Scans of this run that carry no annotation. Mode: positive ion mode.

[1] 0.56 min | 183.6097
70.067 , 3
83.061 , 14
86.098 , 4
93.045 , 17
110.071 , 100
111.075 , 6
116.072 , 3
156.077 , 4
166.061 , 2

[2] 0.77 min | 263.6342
69.070 , 2
70.066 , 7
83.060 , 3
84.046 , 24
86.097 , 9
93.045 , 7
102.968 , 3
110.071 , 100
111.074 , 7
120.081 , 2
122.072 , 4
128.107 , 2
129.102 , 2
138.066 , 3
143.119 , 4
145.008 , 18
147.113 , 2
156.075 , 3
163.018 , 8
166.063 , 4
181.104 , 2
190.140 , 3
209.102 , 8
227.113 , 13
234.123 , 3
251.149 , 3

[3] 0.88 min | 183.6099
70.068 , 5
81.045 , 3
82.056 , 3
83.060 , 6
85.969 , 5
86.096 , 3
93.045 , 18
97.991 , 3
98.974 , 2
101.016 , 3
102.996 , 6
105.000 , 3
110.071 , 100
111.073 , 7
113.966 , 3
119.026 , 6
120.081 , 3
121.011 , 5
121.077 , 6
128.120 , 3
137.072 , 3
139.023 , 3
143.976 , 2
145.009 , 5
147.053 , 3
156.084 , 5
163.010 , 3
178.143 , 3

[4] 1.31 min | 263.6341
70.066 , 4
84.046 , 26
86.098 , 16
93.046 , 5
95.061 , 4
96.047 , 5
98.983 , 3
101.009 , 4
102.966 , 3
104.994 , 3
110.072 , 100
120.082 , 9
132.079 , 4
140.101 , 4
143.017 , 4
143.117 , 7
145.007 , 65
156.081 , 5
158.074 , 3
159.092 , 3
163.017 , 17
166.060 , 8
170.061 , 4
178.138 , 3
188.071 , 5
209.107 , 5
227.115 , 16
245.134 , 3

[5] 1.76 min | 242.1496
70.066 , 3
72.081 , 2
84.046 , 11
86.049 , 2
86.097 , 12
94.067 , 3
98.061 , 2
98.975 , 100
99.982 , 2
111.080 , 2
116.987 , 6
123.091 , 2
127.013 , 3
137.081 , 2
138.968 , 4
140.002 , 5
140.019 , 3
140.035 , 2
141.101 , 2
158.998 , 4
168.094 , 2
169.134 , 3
170.134 , 4
173.102 , 2
197.129 , 9
198.134 , 2
200.113 , 3
200.981 , 4

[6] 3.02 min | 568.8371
70.066 , 11
72.081 , 2
84.081 , 3
86.097 , 4
115.087 , 4
129.102 , 10
133.060 , 6
183.147 , 2
198.123 , 4
213.086 , 16
215.138 , 3
226.117 , 25
227.120 , 2
230.113 , 100
231.116 , 8
243.135 , 5
329.182 , 3
339.202 , 15
340.206 , 3
356.218 , 4
440.249 , 2
468.244 , 20
469.249 , 4
567.315 , 2

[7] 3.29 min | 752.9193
70.066 , 13
166.085 , 8
169.133 , 9
197.128 , 7
215.138 , 100
216.141 , 8
226.118 , 19
230.112 , 8
233.127 , 10
261.123 , 12
263.138 , 27
316.187 , 12
326.170 , 14
340.161 , 31
344.181 , 22
360.192 , 12
425.250 , 11
453.245 , 28
489.232 , 29
490.238 , 8
537.304 , 7
588.302 , 13
635.350 , 10
636.343 , 7
638.348 , 13
653.361 , 20
654.364 , 8
751.364 , 34

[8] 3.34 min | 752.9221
70.066 , 7
173.128 , 6
215.139 , 100
216.142 , 11
226.118 , 26
230.113 , 6
263.139 , 11
308.197 , 5
316.186 , 13
340.161 , 31
341.164 , 5
344.181 , 8
391.236 , 6
409.246 , 7
425.252 , 9
453.246 , 31
454.250 , 7
522.270 , 7
537.305 , 8
540.279 , 9
620.342 , 5
625.367 , 7
635.350 , 11
636.346 , 9
638.350 , 22
639.354 , 6
653.362 , 24
654.363 , 10

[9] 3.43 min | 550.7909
70.066 , 17
86.098 , 3
116.070 , 4
127.086 , 4
133.060 , 10
136.075 , 27
155.081 , 22
183.148 , 28
184.151 , 5
211.143 , 15
213.086 , 19
217.132 , 16
229.154 , 22
230.112 , 100
231.116 , 12
235.143 , 17
236.145 , 3
240.169 , 7
245.127 , 13
252.133 , 12
263.139 , 10
324.227 , 4
337.223 , 30
338.226 , 7
360.191 , 4
365.218 , 21
366.221 , 3
399.203 , 8

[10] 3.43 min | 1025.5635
199.144 , 3
245.113 , 7
342.180 , 8
355.160 , 4
356.147 , 2
359.211 , 2
373.170 , 7
393.252 , 3
427.269 , 3
455.266 , 9
472.292 , 3
486.271 , 3
555.332 , 3
583.323 , 34
584.327 , 11
585.332 , 3
653.402 , 8
654.403 , 4
682.392 , 6
753.469 , 2
781.459 , 44
782.462 , 19
783.470 , 5
810.407 , 3
827.428 , 100
828.431 , 41
829.436 , 12
1025.564 , 92

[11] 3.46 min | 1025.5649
197.127 , 3
245.114 , 6
342.181 , 7
343.185 , 2
355.162 , 4
373.171 , 5
455.265 , 8
456.269 , 2
472.290 , 3
486.267 , 3
554.336 , 2
555.332 , 3
583.324 , 34
584.325 , 9
585.329 , 2
653.402 , 8
654.406 , 3
682.393 , 9
683.398 , 4
781.459 , 36
782.464 , 16
783.471 , 5
810.408 , 2
827.428 , 80
828.431 , 41
829.434 , 11
830.442 , 2
1025.565 , 100

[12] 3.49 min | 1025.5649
197.128 , 4
245.115 , 4
342.180 , 9
373.172 , 6
427.270 , 2
455.265 , 8
472.289 , 3
486.268 , 3
554.336 , 3
555.330 , 5
583.322 , 29
584.328 , 10
585.333 , 3
653.401 , 8
654.403 , 4
682.393 , 10
683.393 , 7
730.374 , 3
781.460 , 34
782.463 , 16
783.470 , 6
810.408 , 3
827.428 , 82
828.432 , 43
829.438 , 13
830.433 , 2
926.499 , 3
1025.565 , 100

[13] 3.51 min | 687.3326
70.066 , 13
167.081 , 10
169.134 , 6
171.077 , 3
183.149 , 4
184.107 , 4
185.091 , 6
189.086 , 7
195.075 , 4
197.128 , 13
212.102 , 19
217.082 , 21
229.154 , 100
230.157 , 11
255.170 , 4
288.118 , 8
309.145 , 7
311.196 , 4
312.191 , 13
326.173 , 4
326.206 , 4
332.162 , 4
343.195 , 4
440.251 , 14
516.210 , 4
534.220 , 13
535.224 , 4
647.306 , 4

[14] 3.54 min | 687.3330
70.067 , 12
116.071 , 7
167.082 , 10
169.133 , 11
183.150 , 6
184.108 , 5
185.092 , 5
189.086 , 6
197.127 , 25
212.102 , 16
217.081 , 19
227.175 , 6
229.154 , 100
230.158 , 13
255.170 , 8
263.139 , 7
288.118 , 8
309.143 , 8
312.192 , 19
313.195 , 4
326.208 , 7
436.244 , 4
440.250 , 17
451.293 , 4
516.212 , 6
534.220 , 15
619.273 , 4
647.306 , 5

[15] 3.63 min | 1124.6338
199.143 , 2
296.196 , 2
342.182 , 6
344.182 , 7
454.227 , 4
455.264 , 10
456.264 , 3
472.239 , 8
472.293 , 4
473.242 , 2
486.269 , 2
555.333 , 3
583.324 , 32
584.328 , 11
585.325 , 3
653.402 , 8
654.407 , 2
682.391 , 5
683.401 , 2
781.459 , 51
782.462 , 21
783.466 , 4
909.478 , 2
926.496 , 86
927.500 , 42
928.503 , 15
929.504 , 4
1124.633 , 100

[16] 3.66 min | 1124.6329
199.144 , 2
229.117 , 2
338.135 , 2
342.180 , 9
344.180 , 12
454.230 , 6
455.266 , 11
472.240 , 9
472.293 , 3
473.244 , 3
486.273 , 2
555.330 , 2
583.323 , 31
584.326 , 9
585.329 , 3
653.402 , 7
654.403 , 2
682.390 , 3
683.391 , 2
753.466 , 2
781.459 , 51
782.462 , 22
783.465 , 4
926.496 , 86
927.501 , 39
928.503 , 13
929.511 , 3
1124.633 , 100

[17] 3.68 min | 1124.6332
199.142 , 3
229.117 , 3
296.198 , 3
342.182 , 7
344.182 , 13
345.185 , 3
454.230 , 4
455.265 , 12
456.269 , 3
472.241 , 11
472.292 , 5
540.315 , 3
555.333 , 2
583.323 , 33
584.326 , 14
585.326 , 5
653.401 , 8
654.405 , 3
682.398 , 5
753.465 , 2
781.460 , 50
782.463 , 25
783.467 , 6
910.472 , 2
926.496 , 96
927.498 , 47
928.508 , 11
1124.633 , 100

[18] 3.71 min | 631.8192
70.066 , 13
114.092 , 6
133.062 , 6
136.075 , 3
155.081 , 8
183.149 , 10
213.087 , 8
217.133 , 10
229.156 , 4
230.113 , 100
231.116 , 14
233.126 , 3
240.172 , 3
245.127 , 8
252.134 , 9
261.122 , 5
277.154 , 8
305.149 , 9
337.223 , 27
338.225 , 4
361.177 , 6
365.217 , 23
366.223 , 5
399.201 , 10
486.226 , 3
581.341 , 5
609.339 , 8
610.341 , 5

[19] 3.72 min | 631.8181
70.066 , 9
114.091 , 5
133.061 , 5
136.076 , 3
155.081 , 11
183.149 , 14
184.152 , 3
213.086 , 11
217.134 , 7
229.153 , 3
230.112 , 100
231.116 , 11
235.146 , 3
240.170 , 3
245.127 , 10
252.135 , 7
277.154 , 8
305.151 , 7
337.223 , 23
338.227 , 4
361.176 , 5
365.217 , 18
366.222 , 5
371.158 , 2
389.170 , 3
399.204 , 9
402.204 , 3
609.339 , 8

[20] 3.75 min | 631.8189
70.066 , 19
114.091 , 4
116.070 , 4
120.084 , 3
133.061 , 6
136.075 , 5
155.081 , 17
183.148 , 13
211.143 , 4
213.086 , 13
217.134 , 12
229.154 , 5
230.113 , 100
231.116 , 15
240.171 , 5
245.129 , 11
252.135 , 8
277.156 , 9
287.137 , 3
305.152 , 7
306.154 , 4
337.223 , 26
361.176 , 7
365.218 , 22
399.202 , 6
486.224 , 3
609.340 , 8
610.341 , 4

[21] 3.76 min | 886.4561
155.081 , 3
211.143 , 3
217.133 , 9
229.154 , 21
235.144 , 4
245.128 , 10
263.140 , 10
286.175 , 7
337.221 , 5
360.194 , 7
365.219 , 10
371.158 , 3
383.228 , 100
384.231 , 13
399.202 , 5
480.282 , 19
481.285 , 5
507.260 , 3
530.300 , 5
609.343 , 3
627.351 , 36
628.353 , 12
661.333 , 3
724.403 , 6
725.409 , 3
850.435 , 5
868.445 , 5
886.456 , 5

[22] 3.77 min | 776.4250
70.065 , 9
120.082 , 9
136.077 , 10
148.061 , 6
169.133 , 8
183.148 , 7
197.128 , 15
229.157 , 9
230.113 , 33
244.127 , 6
245.113 , 100
246.116 , 24
296.195 , 13
298.179 , 7
331.161 , 12
342.183 , 14
343.186 , 7
344.182 , 10
395.268 , 14
397.244 , 6
455.268 , 13
555.334 , 7
583.326 , 24
626.342 , 9
627.356 , 9
707.420 , 14
725.415 , 17
726.425 , 7

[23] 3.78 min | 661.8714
86.097 , 11
116.069 , 8
148.062 , 6
169.134 , 6
183.149 , 5
186.123 , 6
197.128 , 22
199.106 , 16
212.105 , 5
212.138 , 6
217.134 , 11
227.100 , 7
229.154 , 12
244.132 , 11
245.112 , 100
246.115 , 9
296.195 , 6
297.189 , 6
298.176 , 10
342.180 , 7
344.183 , 16
397.244 , 10
398.250 , 7
455.266 , 12
496.314 , 18
555.330 , 5
581.782 , 5
583.325 , 17

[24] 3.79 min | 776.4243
169.135 , 11
181.096 , 9
197.128 , 19
209.093 , 8
211.143 , 8
213.086 , 10
215.139 , 17
217.132 , 10
229.155 , 18
230.113 , 26
245.113 , 100
246.116 , 23
296.199 , 21
331.159 , 17
342.182 , 9
344.186 , 15
355.164 , 8
373.171 , 9
430.234 , 8
486.265 , 12
583.324 , 33
606.362 , 10
608.340 , 13
626.356 , 10
666.373 , 11
707.412 , 9
725.422 , 20
726.426 , 11

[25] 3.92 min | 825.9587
169.133 , 13
197.128 , 13
199.108 , 25
227.102 , 51
229.116 , 16
229.155 , 18
230.113 , 31
244.131 , 13
245.114 , 18
247.131 , 13
296.197 , 19
298.178 , 12
331.163 , 12
342.181 , 14
344.182 , 100
345.183 , 16
395.265 , 19
427.274 , 13
430.234 , 15
455.265 , 22
472.290 , 15
583.325 , 42
584.333 , 11
626.352 , 18
707.409 , 12
708.413 , 15
725.422 , 40
726.423 , 19

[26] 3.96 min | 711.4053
70.067 , 19
86.096 , 18
120.079 , 15
155.080 , 13
169.136 , 17
199.108 , 23
200.140 , 12
212.103 , 20
217.134 , 14
227.101 , 36
229.119 , 41
229.154 , 15
230.114 , 33
242.150 , 12
244.128 , 19
296.197 , 14
297.190 , 20
331.164 , 12
342.178 , 23
344.181 , 100
345.184 , 15
397.246 , 40
428.216 , 21
455.259 , 13
496.312 , 32
555.329 , 13
583.324 , 38
584.321 , 18

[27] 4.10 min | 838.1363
70.065 , 7
148.063 , 7
169.132 , 5
183.147 , 6
197.129 , 12
198.123 , 6
226.118 , 7
227.105 , 6
229.157 , 5
245.113 , 100
246.114 , 18
340.159 , 10
342.182 , 14
355.161 , 10
395.267 , 7
427.267 , 8
428.222 , 6
453.244 , 16
455.269 , 7
540.276 , 7
545.798 , 5
583.325 , 30
584.333 , 8
620.351 , 6
653.364 , 16
827.432 , 14
828.439 , 9
834.472 , 6

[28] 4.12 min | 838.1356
86.096 , 9
183.149 , 6
197.129 , 10
217.134 , 6
226.120 , 9
229.155 , 13
230.114 , 6
244.129 , 6
245.113 , 100
246.118 , 11
340.163 , 9
341.165 , 6
342.182 , 17
355.164 , 8
373.175 , 6
453.247 , 9
455.264 , 11
473.184 , 6
486.271 , 7
537.294 , 9
583.326 , 23
584.331 , 15
636.340 , 9
638.350 , 12
653.361 , 22
654.371 , 6
827.435 , 8
828.432 , 9

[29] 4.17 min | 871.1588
70.066 , 14
197.129 , 10
227.103 , 27
244.129 , 10
245.111 , 22
247.127 , 20
296.197 , 13
298.173 , 16
314.188 , 10
340.161 , 20
342.181 , 21
343.180 , 10
344.182 , 100
345.184 , 19
365.216 , 10
427.273 , 12
455.266 , 18
472.291 , 11
545.801 , 15
583.324 , 45
584.330 , 34
585.329 , 10
602.801 , 11
620.343 , 11
635.356 , 14
637.338 , 11
653.361 , 49
654.364 , 20

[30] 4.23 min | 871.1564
199.108 , 16
226.123 , 12
227.102 , 35
229.116 , 15
245.113 , 14
296.195 , 11
308.196 , 9
340.166 , 28
342.186 , 24
344.182 , 100
345.183 , 15
395.266 , 9
427.265 , 12
453.240 , 23
454.246 , 16
455.264 , 23
456.267 , 11
555.332 , 16
583.324 , 40
584.327 , 19
602.801 , 25
603.308 , 31
603.802 , 17
610.352 , 9
637.340 , 11
638.351 , 13
646.341 , 10
653.360 , 40

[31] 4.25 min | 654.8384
70.066 , 12
86.095 , 10
101.072 , 10
114.091 , 39
136.074 , 13
198.112 , 18
199.146 , 11
213.159 , 51
216.121 , 15
217.134 , 11
229.155 , 13
234.132 , 25
241.153 , 13
245.119 , 10
297.178 , 11
342.185 , 10
344.181 , 22
426.217 , 19
426.719 , 30
474.743 , 100
475.246 , 48
475.748 , 17
486.277 , 12
583.327 , 15
594.811 , 13
595.819 , 12
602.805 , 11
603.306 , 15

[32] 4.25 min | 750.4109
70.067 , 8
86.097 , 8
120.082 , 9
169.135 , 6
195.112 , 8
197.128 , 10
200.138 , 14
242.150 , 6
245.113 , 100
246.115 , 8
270.144 , 8
296.194 , 5
297.201 , 5
308.199 , 6
342.179 , 12
343.182 , 6
344.182 , 5
354.167 , 5
355.163 , 5
390.711 , 4
409.245 , 8
455.264 , 11
472.295 , 5
555.324 , 7
583.324 , 33
584.330 , 12
638.360 , 5
736.451 , 5

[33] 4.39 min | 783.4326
84.047 , 8
120.083 , 9
197.128 , 18
199.108 , 23
200.137 , 15
227.102 , 29
229.121 , 14
230.115 , 11
242.149 , 11
245.128 , 10
296.197 , 8
308.200 , 15
326.173 , 10
342.178 , 20
344.181 , 100
345.186 , 15
390.188 , 12
391.238 , 9
409.243 , 14
417.745 , 10
455.268 , 17
472.294 , 15
505.267 , 8
519.291 , 8
583.324 , 52
584.331 , 19
620.345 , 9
638.356 , 11

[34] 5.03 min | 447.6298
70.068 , 3
120.083 , 3
132.079 , 3
175.149 , 3
193.050 , 3
212.108 , 3
240.229 , 3
268.096 , 95
269.103 , 12
270.093 , 3
280.030 , 3
280.065 , 34
281.067 , 8
282.071 , 3
291.153 , 3
298.075 , 24
299.080 , 4
305.081 , 100
306.083 , 10
307.077 , 4
314.085 , 61
315.091 , 4
316.086 , 6
324.054 , 10
335.060 , 3
342.062 , 7
406.059 , 4
409.694 , 3

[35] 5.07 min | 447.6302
240.070 , 2
268.096 , 73
269.099 , 10
280.065 , 21
281.070 , 4
292.093 , 2
298.074 , 11
299.075 , 2
302.066 , 2
305.080 , 100
306.084 , 9
307.077 , 5
314.085 , 69
315.088 , 6
316.083 , 8
324.054 , 7
342.063 , 5
386.073 , 2
406.063 , 3

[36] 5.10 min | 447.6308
102.062 , 10
125.089 , 7
141.101 , 6
152.056 , 8
200.923 , 6
206.065 , 6
238.219 , 7
240.988 , 7
242.115 , 14
268.097 , 97
269.096 , 15
280.064 , 51
284.059 , 8
286.101 , 6
295.998 , 7
298.075 , 39
305.080 , 100
306.082 , 13
314.085 , 52
315.081 , 10
316.089 , 19
323.694 , 8
324.055 , 20
325.091 , 8
325.203 , 7
342.067 , 7
406.047 , 7
440.120 , 6

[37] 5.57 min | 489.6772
268.096 , 25
269.099 , 4
280.065 , 8
298.072 , 5
305.083 , 13
314.086 , 11
319.097 , 27
320.103 , 3
324.055 , 3
328.102 , 25
333.112 , 100
334.114 , 12
335.110 , 3
336.122 , 3
342.117 , 54
343.120 , 11
370.095 , 6
412.106 , 6
489.679 , 12

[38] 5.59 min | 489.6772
268.096 , 23
269.098 , 5
280.063 , 10
298.074 , 6
305.082 , 15
314.087 , 13
315.089 , 2
319.096 , 38
324.055 , 3
328.102 , 25
333.111 , 100
333.717 , 3
334.113 , 11
335.107 , 4
342.117 , 59
343.122 , 6
370.095 , 7
388.107 , 4
412.108 , 6
489.677 , 14

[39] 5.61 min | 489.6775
98.975 , 3
175.119 , 3
229.152 , 3
242.116 , 3
268.097 , 36
269.102 , 9
280.069 , 4
281.070 , 3
298.082 , 4
304.068 , 3
305.082 , 12
314.088 , 17
315.087 , 3
319.096 , 54
320.094 , 5
324.058 , 3
328.102 , 27
329.103 , 3
333.112 , 100
333.784 , 3
334.116 , 11
336.122 , 3
342.117 , 75
343.126 , 4
370.103 , 3
388.107 , 4
412.107 , 7
489.678 , 11

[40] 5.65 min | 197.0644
72.941 , 13
74.931 , 12
96.053 , 11
98.978 , 36
111.079 , 11
114.946 , 14
115.009 , 15
123.042 , 11
123.081 , 12
126.032 , 13
127.014 , 12
131.963 , 17
132.958 , 12
137.049 , 34
142.955 , 52
149.064 , 12
152.049 , 23
153.040 , 12
154.076 , 16
155.041 , 13
156.891 , 12
168.132 , 14
169.075 , 100
170.061 , 12
170.163 , 18
179.061 , 55
180.066 , 21
182.094 , 12

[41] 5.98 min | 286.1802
114.043 , 6
128.055 , 5
131.949 , 7
132.045 , 5
144.045 , 7
146.059 , 6
154.068 , 6
158.059 , 13
158.082 , 5
159.067 , 16
160.076 , 11
162.050 , 5
169.147 , 5
172.075 , 20
175.063 , 12
183.067 , 9
184.077 , 39
185.082 , 16
186.054 , 20
198.091 , 46
199.096 , 9
200.100 , 5
210.074 , 5
211.028 , 6
226.123 , 19
240.133 , 10
268.099 , 10
286.181 , 100

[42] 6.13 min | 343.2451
85.066 , 2
97.102 , 5
98.977 , 4
99.987 , 2
107.085 , 3
112.053 , 2
114.099 , 3
155.142 , 6
156.146 , 5
157.148 , 2
160.992 , 2
180.039 , 2
186.223 , 11
186.994 , 3
187.225 , 3
188.233 , 2
195.788 , 2
202.217 , 4
213.131 , 2
216.141 , 2
240.989 , 3
249.938 , 2
293.147 , 3
301.144 , 2
333.359 , 2
334.104 , 2
341.359 , 3
343.245 , 100

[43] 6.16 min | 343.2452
69.070 , 3
79.021 , 3
83.089 , 8
113.096 , 4
151.091 , 3
155.142 , 7
167.083 , 3
169.065 , 3
180.980 , 4
186.223 , 17
187.229 , 5
188.945 , 3
202.219 , 4
227.101 , 4
240.228 , 3
251.176 , 3
284.290 , 3
319.139 , 3
323.202 , 3
343.244 , 100

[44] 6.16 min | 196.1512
72.080 , 8
72.937 , 16
73.047 , 8
74.050 , 7
75.024 , 8
77.041 , 13
83.014 , 8
95.047 , 17
99.093 , 9
100.065 , 7
109.110 , 10
115.009 , 6
118.006 , 7
121.030 , 18
127.095 , 12
128.964 , 7
130.961 , 7
149.055 , 6
153.044 , 7
167.069 , 8
168.068 , 29
169.076 , 100
170.061 , 6
170.996 , 8
179.063 , 27
180.062 , 6
191.000 , 6

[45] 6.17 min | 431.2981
93.069 , 6
96.056 , 7
98.984 , 12
104.992 , 8
133.071 , 5
133.090 , 6
134.047 , 8
137.094 , 6
150.948 , 5
161.101 , 6
163.002 , 6
186.996 , 6
193.061 , 8
200.005 , 6
200.909 , 9
238.117 , 5
240.102 , 12
241.068 , 8
317.147 , 15
332.055 , 7
336.147 , 8
379.723 , 7
380.220 , 7
393.220 , 5
429.319 , 8
431.298 , 100

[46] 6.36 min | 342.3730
70.075 , 3
73.067 , 3
97.103 , 5
104.993 , 5
117.074 , 2
123.082 , 3
137.101 , 5
139.086 , 3
140.011 , 3
143.009 , 2
149.959 , 3
155.142 , 13
156.147 , 5
159.070 , 3
184.205 , 9
185.210 , 4
186.221 , 29
202.218 , 6
203.223 , 2
209.044 , 3
216.919 , 2
223.975 , 4
240.232 , 7
241.039 , 3
258.937 , 2
269.243 , 3
301.183 , 4
342.376 , 100

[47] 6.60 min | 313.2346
91.052 , 4
101.059 , 4
105.034 , 5
141.069 , 4
145.065 , 3
149.058 , 3
159.064 , 9
162.056 , 5
172.076 , 9
184.112 , 4
200.196 , 4
201.946 , 4
212.105 , 3
268.079 , 5
268.102 , 7
273.113 , 4
313.235 , 100

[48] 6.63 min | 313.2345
85.098 , 4
98.977 , 3
121.103 , 3
124.054 , 3
142.000 , 4
143.086 , 4
174.945 , 4
184.077 , 4
186.056 , 3
186.219 , 3
201.164 , 3
212.105 , 3
223.041 , 4
235.166 , 15
245.120 , 3
268.096 , 19
269.105 , 4
313.235 , 100

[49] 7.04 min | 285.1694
77.021 , 4
104.984 , 12
116.105 , 4
118.998 , 15
121.014 , 100
122.011 , 12
123.013 , 11
137.007 , 50
139.008 , 10
146.058 , 6
147.118 , 8
153.001 , 11
155.051 , 5
160.956 , 4
172.993 , 4
174.058 , 7
175.062 , 6
179.170 , 4
179.959 , 3
183.134 , 4
186.056 , 4
196.105 , 4
200.067 , 4
203.091 , 13
217.084 , 5
221.101 , 4
237.095 , 4
241.234 , 4

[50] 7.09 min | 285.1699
105.047 , 6
113.057 , 6
118.997 , 29
119.088 , 9
121.013 , 100
121.103 , 6
122.019 , 5
123.078 , 7
137.009 , 54
139.005 , 5
146.069 , 9
147.116 , 5
152.058 , 7
153.004 , 6
153.062 , 8
155.002 , 5
160.991 , 8
167.077 , 5
172.075 , 6
175.015 , 18
175.062 , 9
183.116 , 6
199.063 , 14
199.097 , 6
222.100 , 6
240.228 , 6
243.133 , 5

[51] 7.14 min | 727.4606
166.097 , 1
184.074 , 2
328.194 , 1
426.325 , 1
589.518 , 1
591.543 , 1
727.459 , 100

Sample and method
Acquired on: impact
Run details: run type: medium control; setting: static 24-well plate, 37 C; medium: LB; time: 72 h
Dataset: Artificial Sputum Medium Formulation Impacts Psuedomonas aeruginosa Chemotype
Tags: artificial sputum medium, ASM, Biofilm
MassIVE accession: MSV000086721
